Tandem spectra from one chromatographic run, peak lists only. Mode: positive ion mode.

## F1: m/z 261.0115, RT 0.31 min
s (above 30% of base peak): m/z 80.948,203.051
m (10-30%): m/z 82.945,127.052
w (below 10%): m/z 244.120,261.014,81.045,164.930,128.054,142.951,154.968,200.869,149.105,182.049,170.042,80.920,159.068,143.089

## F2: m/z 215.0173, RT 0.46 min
s (above 30% of base peak): m/z 215.018
m (10-30%): m/z 211.015
w (below 10%): m/z 131.930,119.034,177.949,149.958,190.962,132.099,183.007,195.998,193.000,209.082,174.991

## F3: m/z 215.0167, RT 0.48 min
s (above 30% of base peak): m/z 215.018
m (10-30%): m/z 113.959,167.947,152.931,211.020,90.945,193.003
w (below 10%): m/z 169.989,158.907,156.064,144.993,154.019,188.931,100.967,172.950,172.165,168.990

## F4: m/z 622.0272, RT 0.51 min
s (above 30% of base peak): m/z 622.030
m (10-30%): m/z 540.017
w (below 10%): m/z 132.105,393.956,477.990,558.014,349.971,476.002,96.086,455.990,158.974,329.959,331.008,541.023,204.961,330.945,167.969,436.750

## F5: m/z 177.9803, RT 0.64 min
s (above 30% of base peak): m/z 160.076
m (10-30%): m/z 159.063,167.018,161.077,172.944,150.012,128.953
w (below 10%): m/z 146.963,99.009,153.962,166.990,143.012,114.980,132.081,113.003,133.065,141.964,160.039

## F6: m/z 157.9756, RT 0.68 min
s (above 30% of base peak): m/z 141.958,113.965,97.969,157.972,131.974,145.988
m (10-30%): m/z 149.981,129.986,118.949,139.964,90.948,154.965,112.979,140.966,106.993,153.957,126.965
w (below 10%): m/z 124.995

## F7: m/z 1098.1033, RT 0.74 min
s (above 30% of base peak): m/z 160.077,177.102
m (10-30%): m/z 178.108
w (below 10%): m/z 783.814,161.080,565.978,832.783,115.042,142.065,854.810,902.675,976.025,1047.918,879.864,583.986,809.160,520.815,1038.077

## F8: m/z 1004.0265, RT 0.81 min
s (above 30% of base peak): m/z 943.990
m (10-30%): m/z 790.000,580.835,802.732,669.749,692.560,816.733,291.061,945.022,923.013
w (below 10%): m/z 366.828,943.786,946.045,414.812,847.113,855.230,855.459,951.603

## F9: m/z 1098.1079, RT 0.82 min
s (above 30% of base peak): m/z 177.103,160.076
m (10-30%): m/z 161.076
w (below 10%): m/z 162.078,177.064,921.961,922.015,178.108

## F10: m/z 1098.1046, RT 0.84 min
s (above 30% of base peak): m/z 177.103,160.076
m (10-30%): m/z 178.108
w (below 10%): m/z 161.080,922.019,132.080,920.248,680.647,1047.939,159.071

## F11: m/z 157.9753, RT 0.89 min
s (above 30% of base peak): m/z 141.958,113.963,114.973,97.966,135.946,132.083,131.001
m (10-30%): m/z 108.993,112.965,141.932,139.967,95.971,113.007,131.977,139.009,148.976,125.002,136.951

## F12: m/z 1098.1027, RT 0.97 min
s (above 30% of base peak): m/z 177.103,160.076
m (10-30%): m/z 178.105
w (below 10%): m/z 161.080,922.009

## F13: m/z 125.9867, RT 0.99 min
s (above 30% of base peak): m/z 84.960
m (10-30%): m/z 102.970
w (below 10%): m/z 116.968,124.034,106.995

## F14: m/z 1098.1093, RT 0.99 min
s (above 30% of base peak): m/z 160.077,177.103
m (10-30%): m/z 161.080
w (below 10%): m/z 178.105,921.996

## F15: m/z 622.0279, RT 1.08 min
s (above 30% of base peak): m/z 622.034
m (10-30%): m/z 540.015
w (below 10%): m/z 247.930,186.959,331.947,243.943,558.013,439.104,465.820,416.828,206.973,207.987,455.982,468.763,367.262,349.983,245.939,483.882

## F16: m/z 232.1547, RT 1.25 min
s (above 30% of base peak): m/z 232.153
m (10-30%): m/z 201.082,208.982,207.972,99.939,128.937,199.107,108.962,187.146,205.997
w (below 10%): m/z 137.965,173.132,190.949,129.102,175.032,202.994,225.973,85.028

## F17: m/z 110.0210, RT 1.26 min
s (above 30% of base peak): m/z 96.010,87.002,105.015,99.015,110.022
m (10-30%): m/z 107.054,95.013,78.002,90.903,98.879,99.951
w (below 10%): m/z 88.955,105.117,97.011

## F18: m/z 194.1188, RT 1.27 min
s (above 30% of base peak): m/z 194.121
m (10-30%): m/z 135.046,164.987,133.085
w (below 10%): m/z 84.950,182.955,168.962,183.946,174.989,135.026,164.949,152.962,134.023,154.981,148.991

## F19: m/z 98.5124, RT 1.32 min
s (above 30% of base peak): m/z 87.005,96.010,77.999,86.010
m (10-30%): m/z 90.948

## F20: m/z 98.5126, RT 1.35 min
s (above 30% of base peak): m/z 96.009
m (10-30%): m/z 97.007,86.999,83.090

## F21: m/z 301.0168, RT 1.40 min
s (above 30% of base peak): m/z 221.060,186.091,301.019
m (10-30%): m/z 185.082,223.055
w (below 10%): m/z 222.070,204.036,187.094,170.073,272.174,221.022,225.072,231.068,271.036,224.075,220.931,245.105,275.986

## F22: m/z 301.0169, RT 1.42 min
s (above 30% of base peak): m/z 221.059,186.090
m (10-30%): m/z 185.085,223.055,222.060,187.095,275.980
w (below 10%): m/z 221.026,171.076,84.040,168.016,119.001,220.881,130.048,169.057,280.018,255.913,271.950

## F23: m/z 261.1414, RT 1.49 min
s (above 30% of base peak): m/z 132.101,86.095
m (10-30%): m/z 102.059,130.047,222.149,242.965,84.046,251.052,232.026,103.059,140.998,148.058,170.048,212.943,254.958,187.089,217.034,122.091

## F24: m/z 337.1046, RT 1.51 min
s (above 30% of base peak): m/z 337.104
m (10-30%): m/z 335.167,235.054,289.979,265.168,200.144,222.128,320.175
w (below 10%): m/z 281.144,230.046,293.129,304.141,329.187,120.084,221.041,223.052,277.223,166.088

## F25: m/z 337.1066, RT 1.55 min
s (above 30% of base peak): m/z 337.105
m (10-30%): m/z 276.041,184.896,205.971,276.996,317.192,147.077,173.056,235.128
w (below 10%): m/z 295.052,318.004,235.055,302.128,185.953,296.008,235.023,217.039,253.939

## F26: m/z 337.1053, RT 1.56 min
s (above 30% of base peak): m/z 337.102
m (10-30%): m/z 84.084,212.080,181.052,202.899,160.006
w (below 10%): m/z 221.079,308.899,192.070,251.940,193.089,262.000,256.082,217.121,250.939,218.841,271.061,272.975

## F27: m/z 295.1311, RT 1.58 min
s (above 30% of base peak): m/z 166.089,120.081,295.133
m (10-30%): m/z 290.895,186.104,207.063,278.143,132.056,146.976,233.034,272.912,105.090,278.094
w (below 10%): m/z 209.105,227.938,145.042,183.140,266.996

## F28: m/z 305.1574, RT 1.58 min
s (above 30% of base peak): m/z 305.161
m (10-30%): m/z 247.019,286.188,193.035,286.155,116.051,166.091,263.901
w (below 10%): m/z 281.036,205.996,208.957,295.024,142.046,244.033,245.024,276.898,115.056,107.070

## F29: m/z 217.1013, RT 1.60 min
s (above 30% of base peak): m/z 144.081,217.103
m (10-30%): m/z 183.021,97.028,136.078,128.986,146.095,160.078
w (below 10%): m/z 189.108,148.916,149.057,211.012,174.992,143.060

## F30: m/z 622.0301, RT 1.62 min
s (above 30% of base peak): m/z 622.029
m (10-30%): m/z 247.930
w (below 10%): m/z 540.003,477.993,205.987,417.319,355.943,406.378,329.955,455.436,321.001,558.005,527.490,244.921,86.059,618.499,228.948,353.962

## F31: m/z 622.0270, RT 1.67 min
s (above 30% of base peak): m/z 622.031
m (10-30%): m/z 619.951
w (below 10%): m/z 619.601,619.267,502.729,567.361,588.568,618.532,305.043,527.134,590.223,98.064,592.204,593.174,477.994,526.177,574.725,582.851

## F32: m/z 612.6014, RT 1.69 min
s (above 30% of base peak): m/z 612.602,584.871
m (10-30%): m/z 584.538,585.205,608.254
w (below 10%): m/z 175.118,187.075,369.078,602.595,607.931,446.247,597.618,332.100,293.123,445.251,158.095,579.209,585.034

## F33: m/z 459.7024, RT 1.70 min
s (above 30% of base peak): m/z 459.702,120.083
m (10-30%): m/z 445.260,450.445,455.446,455.191,171.074,343.701,116.072,175.120,413.770,297.990,243.121,453.210,86.097,186.124,415.443,129.070

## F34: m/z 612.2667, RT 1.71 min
s (above 30% of base peak): m/z 612.267,584.888,607.611,584.537,368.132
m (10-30%): m/z 560.694,331.073,370.893,534.146,606.602,209.091,468.095,608.625,253.999,327.033,365.083,482.984,584.641

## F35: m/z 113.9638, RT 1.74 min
s (above 30% of base peak): m/z 113.964
m (10-30%): m/z 90.950,108.957,99.025

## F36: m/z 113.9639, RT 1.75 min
s (above 30% of base peak): m/z 113.964
m (10-30%): m/z 90.948,100.943,102.951,100.990,108.961

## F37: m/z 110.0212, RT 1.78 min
s (above 30% of base peak): m/z 96.010,87.004
m (10-30%): m/z 99.013,102.014
w (below 10%): m/z 110.018

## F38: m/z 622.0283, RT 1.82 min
s (above 30% of base peak): m/z 622.030
m (10-30%): m/z 560.566,560.896
w (below 10%): m/z 561.234,540.003,309.950,555.904,351.964,557.489,560.245,617.224,402.109,535.679,562.804,613.559,329.966,565.564,397.942

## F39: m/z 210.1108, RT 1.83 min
s (above 30% of base peak): m/z 210.109
m (10-30%): m/z 149.061,149.099
w (below 10%): m/z 133.084,167.962,150.065,126.989,142.029,204.975,162.974,206.035,108.913,168.945,201.013,86.096

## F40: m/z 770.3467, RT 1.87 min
s (above 30% of base peak): m/z 770.343
m (10-30%): m/z 175.106,244.128,767.373,188.102,120.084,329.132,761.346,527.057,328.114,505.219,459.226,765.872
w (below 10%): m/z 553.956,460.775,552.914,314.850,269.098

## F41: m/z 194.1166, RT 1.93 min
s (above 30% of base peak): m/z 194.117
m (10-30%): m/z 192.036,135.033,160.042,110.987
w (below 10%): m/z 110.021,130.011,171.050,113.964,165.012,118.942,171.027,188.090,152.955,187.987,122.035,170.945,188.971

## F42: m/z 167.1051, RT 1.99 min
s (above 30% of base peak): m/z 167.104,84.961,143.994
m (10-30%): m/z 162.007,125.989
w (below 10%): m/z 102.968,109.995,128.988,144.079,149.004,150.010,139.980

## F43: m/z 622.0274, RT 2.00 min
s (above 30% of base peak): m/z 622.029
m (10-30%): m/z 337.102
w (below 10%): m/z 540.002,330.011,388.160,329.961,254.926,418.830,207.985,224.923,227.905,287.945,415.016,122.032,413.971,224.177,338.076,251.914

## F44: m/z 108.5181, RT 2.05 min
s (above 30% of base peak): m/z 87.008,95.919,96.007,105.014

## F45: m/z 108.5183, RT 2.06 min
s (above 30% of base peak): m/z 96.009,87.004
m (10-30%): m/z 95.012,86.008

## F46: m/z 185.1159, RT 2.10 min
s (above 30% of base peak): m/z 185.116
m (10-30%): m/z 161.971,163.116,117.980
w (below 10%): m/z 113.963,155.993,97.966,163.935,142.034,155.071,157.993,178.961,125.986,179.952,162.050,164.114,128.948,102.972

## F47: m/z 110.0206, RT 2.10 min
s (above 30% of base peak): m/z 87.004,99.013,110.019
m (10-30%): m/z 96.010,88.002
w (below 10%): m/z 95.972,106.025,100.014,108.021,96.999,107.111,107.136,105.016,98.016,106.951

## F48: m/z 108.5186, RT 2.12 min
s (above 30% of base peak): m/z 98.512
m (10-30%): m/z 87.004,97.515,95.988
w (below 10%): m/z 95.513,99.515,96.170

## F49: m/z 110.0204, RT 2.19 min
s (above 30% of base peak): m/z 87.005,96.009,98.013,105.008
m (10-30%): m/z 99.012

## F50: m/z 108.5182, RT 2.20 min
s (above 30% of base peak): m/z 96.011,87.003
m (10-30%): m/z 77.998

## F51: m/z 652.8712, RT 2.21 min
s (above 30% of base peak): m/z 133.085,177.115,644.360,652.865,644.866,89.060,650.402,641.889
m (10-30%): m/z 642.386,393.203,470.276,166.110,558.319,633.376,127.082,650.910,457.772,155.075

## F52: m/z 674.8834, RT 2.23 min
s (above 30% of base peak): m/z 89.062,133.086,666.869,666.375,87.043,663.907,672.429,331.173,481.248,507.282,177.114,239.148,371.221,195.120
m (10-30%): m/z 633.108,664.408,656.378,210.117

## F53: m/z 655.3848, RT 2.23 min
s (above 30% of base peak): m/z 133.085,652.853,89.060
m (10-30%): m/z 177.113,653.389,509.667,310.887,528.274,611.357,328.207,468.879,644.349,254.141,349.182,460.913,286.167,652.339,338.188

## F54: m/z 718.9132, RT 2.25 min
s (above 30% of base peak): m/z 718.906,710.404,89.061,133.084,710.904,177.113
m (10-30%): m/z 708.423,481.266,711.385,707.930,708.923,716.449,525.282,709.444,349.181,569.313,305.155,438.247

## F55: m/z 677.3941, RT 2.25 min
s (above 30% of base peak): m/z 674.876,133.085,177.113,674.355,655.379,89.060,675.398,666.872,239.151,655.889,666.378,643.894
m (10-30%): m/z 262.084,375.202,135.077,229.078,138.067,231.038

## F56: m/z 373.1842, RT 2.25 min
s (above 30% of base peak): m/z 373.184
m (10-30%): m/z 135.117,195.140
w (below 10%): m/z 324.084,300.015,171.137,195.037,353.427,145.103,139.985,95.084,288.143,222.969,371.244,348.968,332.221,154.130,276.967

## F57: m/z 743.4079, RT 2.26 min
s (above 30% of base peak): m/z 743.406,741.427
m (10-30%): m/z 740.916,740.401,133.086,732.418
w (below 10%): m/z 89.059,740.811,733.414,177.110,732.899,305.158,221.137,525.300,481.267,87.042,195.126,595.327

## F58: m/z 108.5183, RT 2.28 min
s (above 30% of base peak): m/z 87.004,96.010,90.949,99.948,95.012,91.054

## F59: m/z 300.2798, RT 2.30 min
s (above 30% of base peak): m/z 300.279
w (below 10%): m/z 194.947,189.857,153.085,140.146,98.061,261.045,263.731,140.132,235.966,279.042,216.111,166.941,238.893,281.181,202.948,204.943,219.133

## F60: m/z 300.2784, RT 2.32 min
s (above 30% of base peak): m/z 300.280
m (10-30%): m/z 140.144,175.037,239.054,206.128,232.062,217.908
w (below 10%): m/z 209.038,185.081,209.150,216.953,262.984,295.019,226.985,235.970,219.128,242.008,242.227

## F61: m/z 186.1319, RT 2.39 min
s (above 30% of base peak): m/z 163.114,186.133
m (10-30%): m/z 145.104,127.974,163.940,130.999,178.014
w (below 10%): m/z 143.994,163.043,109.105,179.982,147.988,75.029,132.969,164.116,116.975,120.980,145.929

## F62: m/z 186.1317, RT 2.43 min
s (above 30% of base peak): m/z 163.116,186.131
m (10-30%): m/z 131.973,117.978,181.951,128.953,181.127,163.971,119.975,145.107,84.959,179.004
w (below 10%): m/z 117.957,127.979,164.119,182.116,163.987,181.012

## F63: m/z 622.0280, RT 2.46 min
s (above 30% of base peak): m/z 622.034
w (below 10%): m/z 129.102,284.172,86.097,248.914,415.972,478.540,558.015,560.961,468.753,539.939,469.422,252.148,457.991,242.110,232.921,309.932,330.937

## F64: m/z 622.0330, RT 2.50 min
s (above 30% of base peak): m/z 622.029
m (10-30%): m/z 351.962
w (below 10%): m/z 554.506,490.771,321.171,539.998,333.280,266.933,401.873,267.942,525.176,129.101,292.932,308.938,247.934,334.725,601.491,182.967

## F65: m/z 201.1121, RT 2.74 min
s (above 30% of base peak): m/z 127.040
m (10-30%): m/z 183.101,99.044,128.043,176.965
w (below 10%): m/z 158.962,178.974,184.111,128.952,81.031,118.956,183.065,145.046,182.104,126.946,95.084,145.016,156.975

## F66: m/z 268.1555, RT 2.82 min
s (above 30% of base peak): m/z 151.115,268.158
m (10-30%): m/z 152.119,169.115
w (below 10%): m/z 76.038,244.067,247.125,227.012,177.125,208.109,95.081,250.144,229.075,79.053,263.963,159.988,226.904,238.841

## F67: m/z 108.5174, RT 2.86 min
s (above 30% of base peak): m/z 98.512
m (10-30%): m/z 87.006,99.512,96.009,97.516
w (below 10%): m/z 99.436

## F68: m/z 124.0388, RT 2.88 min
s (above 30% of base peak): m/z 124.040
w (below 10%): m/z 116.968

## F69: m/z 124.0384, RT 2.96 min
s (above 30% of base peak): m/z 124.039
m (10-30%): m/z 110.998
w (below 10%): m/z 78.035,116.971

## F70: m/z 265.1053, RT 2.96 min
s (above 30% of base peak): m/z 265.106
m (10-30%): m/z 233.165
w (below 10%): m/z 206.114,242.129,81.072,183.968,223.030,202.128,249.086,181.012,241.083,249.032,169.124,110.959,247.047,260.132,154.939,107.085

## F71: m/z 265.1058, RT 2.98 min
s (above 30% of base peak): m/z 265.105
m (10-30%): m/z 135.035
w (below 10%): m/z 263.045,144.087,138.142,191.094,237.101,187.033,242.138

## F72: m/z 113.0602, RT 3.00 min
s (above 30% of base peak): m/z 113.060
w (below 10%): m/z 110.015,108.013,84.997,98.001,100.006,107.015

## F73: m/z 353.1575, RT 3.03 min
s (above 30% of base peak): m/z 353.160
m (10-30%): m/z 351.107,309.211,299.201
w (below 10%): m/z 234.950,339.962,176.027,283.122,319.185,232.928,184.957,256.266,272.984,301.212,307.034,180.086,187.999,305.091

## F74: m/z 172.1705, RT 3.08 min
s (above 30% of base peak): m/z 172.169
m (10-30%): m/z 150.017
w (below 10%): m/z 148.021,150.834,111.040,113.131,124.023,131.953,109.059,130.970,148.947,155.972,143.995,80.890,131.932,153.960,116.111,128.980

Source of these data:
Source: Mus musculus
Instrument: Bruker impact HD (Q-TOF)
Preparation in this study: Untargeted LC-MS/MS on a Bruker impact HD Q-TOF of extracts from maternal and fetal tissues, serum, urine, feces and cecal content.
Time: embryonic day 17.5
Material: serum
Dataset: Maternal and fetal metabolites during MIA (mouse) Streptomycin/control E17.5
Keywords: microbiome, fetomaternal, pregnancy, antibiotics
